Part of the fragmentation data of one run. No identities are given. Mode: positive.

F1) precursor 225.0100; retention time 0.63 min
(70.0965 6)
(125.1042 6)
(139.1651 9)
(142.1061 4)
(147.1829 9)
(151.1663 7)
(164.1708 8)
(167.0405 30)
(180.1187 8)
(183.1487 29)
(207.1993 100)
(208.2112 16)

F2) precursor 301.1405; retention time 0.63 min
(90.9801 1)
(106.0663 1)
(128.9535 7)
(144.9258 2)
(191.9065 1)
(204.9391 3)
(218.8656 1)
(240.2316 2)
(301.1436 100)

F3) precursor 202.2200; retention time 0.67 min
(99.0856 4)
(101.1116 11)
(142.1509 100)
(143.0344 10)
(161.1270 24)

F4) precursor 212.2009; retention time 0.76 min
(98.1031 15)
(100.1144 41)
(101.0406 9)
(126.1574 47)
(136.1200 13)
(141.1604 28)
(142.0925 14)
(152.0879 59)
(180.1208 6)
(194.1065 100)
(195.2077 14)

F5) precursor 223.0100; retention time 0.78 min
(107.1000 7)
(109.1043 5)
(121.1108 5)
(135.1069 5)
(141.0859 6)
(149.1964 5)
(165.1866 30)
(191.2128 21)
(205.2394 100)

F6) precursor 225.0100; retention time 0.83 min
(56.9152 5)
(91.0916 4)
(165.1919 28)
(166.0872 17)
(166.9667 62)
(168.1470 6)
(169.1842 5)
(179.1510 36)
(197.1937 12)
(207.1580 100)

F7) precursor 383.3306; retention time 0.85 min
(157.1624 26)
(197.2213 9)
(241.2419 8)
(253.2643 21)
(257.3176 14)
(323.1197 24)
(324.0947 13)
(325.1341 21)
(337.1635 20)
(339.0381 20)
(357.0482 10)
(365.3533 100)
(366.3828 9)
(383.3303 65)

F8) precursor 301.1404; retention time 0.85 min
(108.1052 1)
(128.9538 6)
(130.8492 1)
(204.9398 3)
(206.9428 1)
(218.8636 3)
(240.2334 3)
(301.1432 100)

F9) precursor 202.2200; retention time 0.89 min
(142.1049 68)
(160.1768 6)
(184.1276 100)
(185.1974 13)

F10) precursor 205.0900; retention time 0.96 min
(143.1758 5)
(149.1129 100)
(163.1006 13)
(172.9274 5)
(187.1479 39)

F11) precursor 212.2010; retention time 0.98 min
(70.0844 5)
(94.0836 4)
(100.0543 11)
(123.1064 11)
(140.0796 14)
(141.0818 32)
(153.1287 100)
(170.0302 22)
(194.2164 32)
(195.0941 11)

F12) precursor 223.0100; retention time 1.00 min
(95.1166 11)
(113.1191 13)
(125.0365 27)
(139.0828 26)
(158.1174 8)
(164.1778 10)
(165.0338 100)
(177.1421 12)
(195.1430 51)
(204.0828 23)
(206.2099 14)
(207.0705 27)

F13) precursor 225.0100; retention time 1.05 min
(105.0733 12)
(111.0750 11)
(153.1172 28)
(165.0385 43)
(167.0658 54)
(169.1016 30)
(180.8845 6)
(183.9912 5)
(193.1263 8)
(207.2386 100)
(208.2462 14)

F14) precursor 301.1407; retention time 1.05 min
(113.0468 1)
(128.9535 7)
(128.9741 1)
(144.9271 1)
(204.9401 4)
(205.9192 1)
(218.8665 2)
(240.2322 4)
(301.1431 100)

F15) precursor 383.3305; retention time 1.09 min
(157.0709 16)
(163.2089 14)
(215.1787 12)
(293.0373 13)
(299.1077 11)
(301.0575 10)
(323.1706 41)
(324.0155 9)
(325.1222 30)
(339.1120 12)
(339.9877 12)
(358.1391 10)
(365.3517 100)
(366.2311 22)

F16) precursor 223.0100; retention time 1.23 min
(147.1318 5)
(148.9818 5)
(153.1478 6)
(159.1553 6)
(165.0805 62)
(167.1513 8)
(177.1530 35)
(177.9787 9)
(194.1616 7)
(195.2294 7)
(205.1522 100)
(207.2097 14)

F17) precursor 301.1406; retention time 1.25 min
(128.9538 6)
(169.2182 1)
(204.9398 2)
(205.1882 1)
(218.8628 2)
(237.9730 1)
(240.2325 4)
(245.0770 2)
(289.8393 1)
(301.1432 100)

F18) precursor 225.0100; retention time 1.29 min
(111.1161 11)
(123.0826 6)
(128.9832 7)
(135.1778 15)
(147.1721 7)
(151.1590 6)
(162.1813 8)
(165.1129 21)
(167.0940 42)
(169.0998 7)
(179.1848 14)
(181.0821 17)
(189.2241 58)
(207.1605 100)

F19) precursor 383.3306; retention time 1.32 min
(145.1357 7)
(187.1765 6)
(211.1721 8)
(243.2654 9)
(245.2049 6)
(271.2369 10)
(322.9731 28)
(325.3232 11)
(326.0740 7)
(354.0985 7)
(357.0828 13)
(363.1382 8)
(365.2533 100)
(366.3082 12)

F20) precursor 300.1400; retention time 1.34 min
(134.1132 9)
(157.1014 6)
(206.1839 7)
(213.2036 19)
(226.1993 6)
(242.0371 15)
(243.1530 5)
(247.2264 9)
(256.0919 14)
(258.1707 14)
(259.9633 7)
(268.0468 5)
(282.2366 73)
(283.2513 100)

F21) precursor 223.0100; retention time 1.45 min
(109.1493 5)
(113.0854 11)
(123.1050 12)
(125.0337 6)
(137.1515 6)
(138.0237 5)
(149.0034 7)
(164.9330 47)
(177.1517 15)
(181.0437 7)
(181.9869 9)
(204.1798 17)
(205.2415 100)
(208.9491 7)

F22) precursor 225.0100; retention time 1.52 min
(98.0792 6)
(123.1342 10)
(125.1414 4)
(127.1003 4)
(167.1389 12)
(179.1333 19)
(189.1811 4)
(197.0965 9)
(207.0683 100)

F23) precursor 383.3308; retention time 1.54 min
(163.1439 16)
(171.1355 14)
(233.0527 7)
(247.3124 18)
(259.2495 9)
(301.0389 11)
(322.7440 20)
(323.7109 17)
(324.9802 46)
(338.8312 32)
(356.9020 8)
(365.2128 100)
(366.2472 15)
(374.8434 7)

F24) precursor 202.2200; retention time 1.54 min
(128.9536 10)
(142.1591 20)
(146.1544 1)
(176.9922 1)
(184.2060 1)
(202.2167 100)

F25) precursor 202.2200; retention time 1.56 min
(63.0567 4)
(142.0453 43)
(160.8461 7)
(184.2283 100)
(185.1999 6)

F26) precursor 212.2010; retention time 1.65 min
(105.0897 6)
(109.1013 4)
(139.8821 7)
(141.1849 22)
(153.0155 100)
(170.1575 7)
(176.1414 12)
(184.2215 8)
(185.0659 9)
(194.2213 36)
(195.2161 7)

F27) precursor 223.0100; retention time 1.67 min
(62.9878 10)
(113.0835 39)
(121.1073 10)
(122.9078 21)
(135.1255 11)
(149.1640 9)
(153.0986 17)
(163.0099 60)
(164.9294 100)
(177.1391 36)
(181.1671 7)
(187.1706 29)
(193.8593 21)
(207.0418 25)

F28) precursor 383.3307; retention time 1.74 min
(128.8487 10)
(157.0206 17)
(207.1928 9)
(243.0210 8)
(247.1304 10)
(253.1438 12)
(257.2336 7)
(298.9410 14)
(303.2921 7)
(322.9574 15)
(325.1427 19)
(338.9796 9)
(356.9240 11)
(365.1875 100)

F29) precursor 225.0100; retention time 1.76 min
(83.0813 8)
(129.1104 8)
(137.1451 10)
(151.1203 4)
(153.0811 13)
(166.9786 62)
(179.1360 34)
(180.9151 7)
(183.1469 5)
(193.1046 6)
(207.1341 100)
(208.1560 10)
(209.1212 5)

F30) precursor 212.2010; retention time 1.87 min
(67.0065 7)
(100.1224 10)
(114.0980 14)
(123.1316 29)
(126.1018 29)
(142.1760 5)
(151.9753 27)
(153.1654 100)
(154.0881 32)
(155.1213 8)
(170.1807 18)
(172.9298 7)
(194.1550 43)
(195.1175 13)

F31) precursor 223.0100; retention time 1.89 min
(110.0929 6)
(113.0333 6)
(121.1508 9)
(148.9997 40)
(152.1002 10)
(165.0474 57)
(177.0703 43)
(178.1140 6)
(179.0732 7)
(187.2153 6)
(195.1129 32)
(205.1250 100)

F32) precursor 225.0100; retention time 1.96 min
(95.0632 18)
(113.1241 12)
(119.0942 7)
(126.0857 7)
(137.0596 14)
(138.8762 16)
(149.1200 18)
(165.1001 37)
(166.0951 11)
(167.0174 36)
(184.1391 8)
(193.0936 17)
(207.1977 100)
(208.1732 16)

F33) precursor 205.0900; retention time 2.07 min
(122.0746 9)
(146.8516 5)
(149.0024 100)
(159.1133 25)
(188.0670 19)

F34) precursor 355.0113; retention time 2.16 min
(229.2925 33)
(239.2672 13)
(255.1762 30)
(267.2132 22)
(281.3327 15)
(292.9944 22)
(294.9761 63)
(296.8883 37)
(309.0218 71)
(311.0165 47)
(319.2563 27)
(337.0233 100)
(338.3415 17)
(355.0160 21)

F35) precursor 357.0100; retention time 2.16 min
(143.0817 1)
(240.9058 1)
(247.0927 11)
(252.9970 2)
(267.0137 3)
(295.0084 1)
(295.9925 1)
(296.9871 18)
(311.0030 15)
(313.0200 1)
(338.9985 1)
(357.0086 100)

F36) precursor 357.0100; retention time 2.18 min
(245.1840 9)
(254.2505 12)
(274.9227 11)
(295.0980 9)
(296.1250 8)
(297.1003 54)
(298.9188 19)
(310.9985 39)
(316.1527 13)
(321.1460 17)
(338.2124 16)
(339.2172 100)
(348.2580 50)
(349.0128 15)

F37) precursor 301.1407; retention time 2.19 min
(121.1196 1)
(164.9199 1)
(180.8945 9)
(183.8467 1)
(224.9502 1)
(232.1986 1)
(240.2331 2)
(240.9052 2)
(255.1129 7)
(301.1432 100)

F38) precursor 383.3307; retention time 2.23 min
(157.1401 9)
(239.3038 12)
(247.2767 14)
(253.1779 7)
(255.0572 12)
(285.0314 55)
(297.0986 7)
(323.1672 16)
(338.2542 11)
(346.9952 7)
(349.2166 8)
(355.2687 8)
(365.2962 100)
(366.2894 9)

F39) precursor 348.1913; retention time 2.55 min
(128.9507 25)
(209.1993 14)
(210.0564 17)
(230.2129 74)
(263.0900 54)
(265.1870 16)
(266.0726 15)
(267.1955 40)
(304.9948 19)
(318.0668 17)
(320.2950 16)
(330.3989 100)
(331.1995 28)
(340.3682 40)

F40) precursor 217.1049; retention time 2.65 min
(125.0446 5)
(155.1998 13)
(157.9533 100)
(171.1206 7)
(173.1088 8)
(174.1530 8)
(176.0170 27)
(199.1938 56)
(199.8552 5)

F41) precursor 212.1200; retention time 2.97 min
(86.0926 75)
(98.1015 9)
(141.1766 29)
(142.1523 8)
(153.1988 100)
(178.9935 20)

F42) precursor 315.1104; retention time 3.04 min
(85.0566 19)
(153.1959 9)
(255.1407 100)
(256.1213 19)
(283.0592 6)
(297.1548 11)

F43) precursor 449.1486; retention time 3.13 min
(128.9537 17)
(260.9927 14)
(337.0240 59)
(367.0815 4)
(393.0863 100)
(449.1502 16)

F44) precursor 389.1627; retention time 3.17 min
(187.0720 12)
(200.9925 100)
(353.1506 5)
(371.3405 12)
(372.1996 5)

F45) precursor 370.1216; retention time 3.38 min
(175.1816 35)
(229.1548 35)
(243.2814 57)
(244.2280 46)
(259.2962 31)
(260.1597 28)
(273.3317 48)
(287.3585 34)
(294.1616 29)
(322.1846 100)
(328.0991 23)
(338.1467 50)
(352.2810 45)
(353.3612 70)

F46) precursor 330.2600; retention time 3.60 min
(128.9534 5)
(244.9312 2)
(271.1904 23)
(330.2638 100)

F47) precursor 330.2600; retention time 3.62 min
(85.0173 17)
(244.9898 10)
(253.0629 15)
(253.8692 5)
(254.9235 10)
(269.9869 5)
(271.1713 100)
(277.2997 10)
(294.2622 17)
(295.2993 30)
(312.2513 31)
(313.2111 24)

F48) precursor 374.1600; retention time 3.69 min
(148.0508 2)
(176.0821 52)
(177.0858 11)
(374.1563 100)

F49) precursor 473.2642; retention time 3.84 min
(198.9695 10)
(306.0904 9)
(361.0934 16)
(384.1415 8)
(413.0548 23)
(415.2771 12)
(417.1756 100)
(419.3162 10)
(429.1434 31)
(437.2439 32)
(446.9608 8)
(454.3850 14)
(455.2735 47)
(456.1876 25)

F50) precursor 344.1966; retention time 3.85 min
(104.9925 22)
(128.9536 100)
(157.9689 13)
(183.9787 14)
(236.8976 54)
(262.8965 30)
(276.8893 26)
(280.9059 21)
(285.2088 86)
(289.2790 16)
(318.9002 81)

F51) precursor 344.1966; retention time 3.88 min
(144.0969 6)
(163.1099 6)
(183.9980 12)
(225.1558 6)
(241.2636 7)
(243.9918 20)
(247.1279 5)
(263.2751 6)
(285.1915 88)
(286.1635 23)
(287.0630 7)
(316.2169 10)
(326.1891 21)
(327.2859 100)

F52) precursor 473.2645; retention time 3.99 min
(199.0306 7)
(355.1318 14)
(357.1812 11)
(391.2917 10)
(413.1269 18)
(414.5056 26)
(415.2199 19)
(417.2167 100)
(429.0444 7)
(434.0488 6)
(437.2876 54)
(455.0186 63)
(455.8166 9)
(458.6723 8)

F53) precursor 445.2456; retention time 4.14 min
(271.1330 7)
(307.1807 6)
(360.0201 6)
(363.0284 15)
(385.1153 7)
(386.3016 17)
(387.1217 15)
(401.1220 16)
(403.9818 5)
(409.1758 13)
(427.2395 35)
(428.9532 100)
(436.9356 17)
(445.2482 9)

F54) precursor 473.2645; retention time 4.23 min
(357.2781 18)
(387.7744 27)
(391.0544 19)
(400.0412 13)
(413.1404 32)
(415.1059 42)
(417.2001 100)
(430.1226 23)
(437.1806 54)
(442.8313 13)
(454.4345 23)
(455.3882 45)
(456.1832 14)
(461.5209 14)

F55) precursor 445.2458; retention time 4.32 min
(363.0076 9)
(383.4478 7)
(385.2186 15)
(385.9515 6)
(387.0740 16)
(399.3336 6)
(400.9028 6)
(403.7015 8)
(409.2904 22)
(418.9564 5)
(427.2395 34)
(428.2406 11)
(429.0508 100)
(436.8562 12)

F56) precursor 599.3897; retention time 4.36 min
(159.1483 6)
(184.1569 54)
(202.0916 7)
(216.1024 76)
(298.1929 100)
(302.2648 35)
(385.3027 23)
(416.3336 7)
(459.3519 13)
(467.3899 45)
(499.3245 98)
(541.1755 5)
(543.3574 5)
(581.3660 7)

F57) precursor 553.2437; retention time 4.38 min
(471.0744 5)
(492.2029 5)
(493.1012 8)
(495.2377 100)
(527.0303 5)
(535.3914 22)
(544.2691 6)

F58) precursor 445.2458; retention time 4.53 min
(303.1007 4)
(362.9139 6)
(384.9667 14)
(386.2377 6)
(387.0831 22)
(388.0786 4)
(399.3393 8)
(409.3369 21)
(413.1442 4)
(427.2895 27)
(429.1445 100)
(436.7187 13)

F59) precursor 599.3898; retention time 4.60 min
(184.1483 49)
(216.1889 32)
(298.2324 100)
(366.1302 13)
(462.7878 26)
(467.2939 14)
(499.3519 28)
(515.0561 17)
(539.1216 28)
(541.2384 66)
(555.0276 33)
(563.2672 18)
(581.2687 58)
(590.8716 55)

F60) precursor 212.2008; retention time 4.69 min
(118.1467 18)
(123.1216 24)
(126.1354 11)
(138.0874 8)
(140.9992 23)
(142.0806 10)
(150.1787 6)
(152.1726 43)
(153.1925 100)
(172.9680 10)
(180.1651 10)
(184.1569 14)
(194.2257 52)
(195.1731 8)

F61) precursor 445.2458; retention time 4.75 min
(360.0710 9)
(361.0649 7)
(363.0792 14)
(373.3618 6)
(385.1765 18)
(386.2906 11)
(387.0788 13)
(401.0831 7)
(403.4442 7)
(409.3867 26)
(427.3967 59)
(428.4615 11)
(429.2295 100)
(436.8721 14)

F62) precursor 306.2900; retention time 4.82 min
(106.1155 17)
(125.0222 71)
(165.8481 15)
(180.1473 21)
(187.1491 17)
(207.1640 43)
(221.0515 55)
(235.1165 26)
(246.8365 15)
(259.0362 28)
(264.1118 13)
(278.2270 24)
(288.1769 100)
(289.1138 55)

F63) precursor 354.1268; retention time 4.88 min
(122.8845 34)
(175.1055 27)
(210.1300 83)
(261.3233 13)
(268.8908 34)
(272.3413 14)
(278.3271 17)
(295.3486 42)
(296.0073 33)
(308.1929 34)
(311.2734 13)
(322.1260 100)
(323.1707 44)
(337.3722 43)

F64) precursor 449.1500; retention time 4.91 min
(147.1170 9)
(260.9923 72)
(337.0235 52)
(393.0861 100)
(449.1487 86)

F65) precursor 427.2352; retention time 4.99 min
(129.0652 18)
(269.1747 100)
(287.2858 15)
(315.2383 7)
(333.7773 9)
(341.9751 10)
(343.1728 27)
(367.1001 14)
(368.0852 8)
(369.1687 34)
(385.2558 21)
(386.1240 7)
(409.2700 74)
(410.3117 16)

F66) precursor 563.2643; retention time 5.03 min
(219.2789 19)
(461.2733 26)
(477.9176 21)
(503.2403 68)
(504.1194 41)
(505.2501 88)
(506.1706 19)
(507.1782 100)
(519.0477 49)
(520.7597 18)
(544.4379 33)
(545.3585 78)
(546.4882 35)
(554.4943 34)

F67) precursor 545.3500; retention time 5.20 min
(385.1925 21)
(460.1132 24)
(461.1017 22)
(463.1293 49)
(485.1876 38)
(485.9365 27)
(487.2380 99)
(489.2597 20)
(500.9967 100)
(505.9829 23)
(509.2707 30)
(518.8026 31)
(527.4636 99)
(528.3588 51)

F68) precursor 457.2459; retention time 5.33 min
(284.1583 17)
(355.0409 18)
(372.1010 78)
(373.0488 36)
(375.1847 22)
(397.1467 81)
(398.3241 18)
(399.2672 93)
(400.0633 24)
(412.9126 18)
(414.8233 19)
(416.1011 36)
(439.2787 100)
(440.2174 24)

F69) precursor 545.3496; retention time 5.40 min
(375.2275 25)
(377.3991 16)
(463.1609 20)
(478.3897 89)
(485.2810 23)
(486.5126 17)
(487.2043 72)
(489.2642 22)
(501.1513 44)
(502.1655 24)
(509.2637 16)
(519.0320 26)
(527.1639 100)
(527.9105 29)

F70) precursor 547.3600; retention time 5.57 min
(371.2095 11)
(447.8017 6)
(463.1892 9)
(475.1212 15)
(487.2425 23)
(488.1249 15)
(489.2249 17)
(501.3480 7)
(503.2005 19)
(521.0408 6)
(528.6875 12)
(529.4847 42)
(530.3895 100)
(538.5347 29)

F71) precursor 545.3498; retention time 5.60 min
(184.1904 23)
(345.3006 23)
(375.2529 38)
(377.2745 28)
(445.0066 95)
(460.9679 29)
(462.8939 34)
(485.2365 68)
(486.5233 62)
(487.2898 94)
(488.1311 21)
(501.2487 35)
(503.4112 21)
(527.3524 100)

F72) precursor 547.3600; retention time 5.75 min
(98.1010 36)
(121.0636 36)
(128.9533 100)
(133.0861 87)
(151.9473 35)
(160.2060 38)
(257.9282 38)
(263.0266 53)
(330.2068 42)
(372.7144 32)
(456.9381 40)

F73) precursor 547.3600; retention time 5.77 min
(418.3892 5)
(462.7281 9)
(475.1667 9)
(487.1578 19)
(488.6829 16)
(489.8543 9)
(507.3933 7)
(511.2608 6)
(521.0139 5)
(528.7217 16)
(529.3915 59)
(530.4388 100)
(538.5930 25)

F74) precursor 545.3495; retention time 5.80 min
(184.1171 18)
(186.0426 15)
(345.2110 15)
(375.2766 19)
(377.1356 16)
(463.2432 28)
(469.3078 10)
(485.1248 41)
(486.3093 11)
(487.0792 29)
(501.2326 27)
(526.4712 51)
(527.3590 100)
(536.6749 12)

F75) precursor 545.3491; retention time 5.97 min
(184.0576 27)
(185.1084 9)
(185.9803 14)
(345.0485 8)
(405.2871 5)
(474.4109 4)
(485.1345 15)
(486.2221 7)
(487.1827 20)
(509.4870 5)
(519.7514 8)
(525.3937 6)
(526.4135 100)
(527.4083 56)

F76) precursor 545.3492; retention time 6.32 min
(184.0413 50)
(185.0464 15)
(345.2831 11)
(405.1137 5)
(460.1457 7)
(485.0591 14)
(486.2921 9)
(487.2582 9)
(501.0525 14)
(502.1526 4)
(509.3200 5)
(527.3358 100)
(528.3658 15)
(545.3519 58)

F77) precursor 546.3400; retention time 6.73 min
(104.1068 40)
(105.1101 14)
(184.0733 100)
(185.0770 37)
(186.0777 23)
(528.3343 7)
(546.3460 18)

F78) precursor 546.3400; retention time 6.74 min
(184.0887 32)
(185.0872 10)
(527.3698 100)
(528.3627 57)

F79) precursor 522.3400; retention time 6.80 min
(104.1069 39)
(105.1102 11)
(184.0735 100)
(185.0771 38)
(186.0779 21)
(504.3358 10)
(522.3463 19)

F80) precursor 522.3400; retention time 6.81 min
(184.0819 30)
(185.0750 9)
(503.4178 100)
(504.3650 45)

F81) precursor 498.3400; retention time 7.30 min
(104.1069 6)
(184.0733 100)
(185.0770 42)
(186.0778 29)

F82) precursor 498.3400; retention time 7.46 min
(104.1068 37)
(105.1101 11)
(184.0733 100)
(185.0770 34)
(186.0778 17)
(479.3325 5)
(480.3352 5)
(498.3465 8)

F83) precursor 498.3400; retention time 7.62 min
(104.1068 41)
(105.1101 12)
(184.0734 100)
(185.0771 36)
(186.0779 20)
(480.3360 9)
(498.3465 19)

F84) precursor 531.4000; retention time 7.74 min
(104.1069 41)
(105.1102 14)
(184.0734 100)
(185.0771 36)
(186.0779 30)
(513.3946 11)
(531.4028 21)

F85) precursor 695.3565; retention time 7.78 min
(183.1137 8)
(421.4274 8)
(476.1851 9)
(544.2712 9)
(553.2625 8)
(561.4346 9)
(591.1190 8)
(636.5291 12)
(637.4164 53)
(657.2457 74)
(661.7764 16)
(677.2104 25)
(678.4429 15)
(686.4811 100)

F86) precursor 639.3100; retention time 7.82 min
(393.0862 5)
(394.0897 9)
(395.0920 7)
(526.1839 15)
(527.1865 30)
(582.2466 25)
(583.2494 100)
(639.3116 16)

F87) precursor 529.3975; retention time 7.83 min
(104.1068 35)
(105.1101 9)
(184.0733 100)
(185.0771 23)
(512.3921 10)

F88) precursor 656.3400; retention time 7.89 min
(147.1168 100)
(189.1626 19)
(229.7538 16)
(240.9239 15)
(282.9527 12)
(335.8591 16)
(339.3125 15)
(473.3250 30)
(486.6923 20)
(525.1635 19)
(526.1639 18)
(582.2498 17)
(597.3139 38)
(639.3207 19)

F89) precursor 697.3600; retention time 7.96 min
(637.3262 72)
(638.3817 19)
(659.3507 100)
(660.3730 27)
(684.2513 9)
(688.4385 7)
(689.0493 6)

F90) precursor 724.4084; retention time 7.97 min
(443.0273 9)
(574.5361 10)
(618.1136 12)
(620.4139 14)
(621.2350 30)
(637.3688 100)
(638.3551 11)
(660.2261 10)
(665.3932 36)
(671.4304 8)
(675.4725 15)
(705.4542 8)
(706.5513 18)
(707.5104 33)

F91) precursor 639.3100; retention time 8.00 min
(393.0863 4)
(394.0901 8)
(395.0919 7)
(526.1832 13)
(527.1865 29)
(582.2466 21)
(583.2493 100)
(639.3116 15)

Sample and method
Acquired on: LTQ Velos ETD
Study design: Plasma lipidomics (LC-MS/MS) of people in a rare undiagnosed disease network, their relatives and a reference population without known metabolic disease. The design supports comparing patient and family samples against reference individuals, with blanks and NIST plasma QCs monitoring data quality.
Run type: pooled QC
Method: LC-MS/MS lipidomics positive mode
Dataset: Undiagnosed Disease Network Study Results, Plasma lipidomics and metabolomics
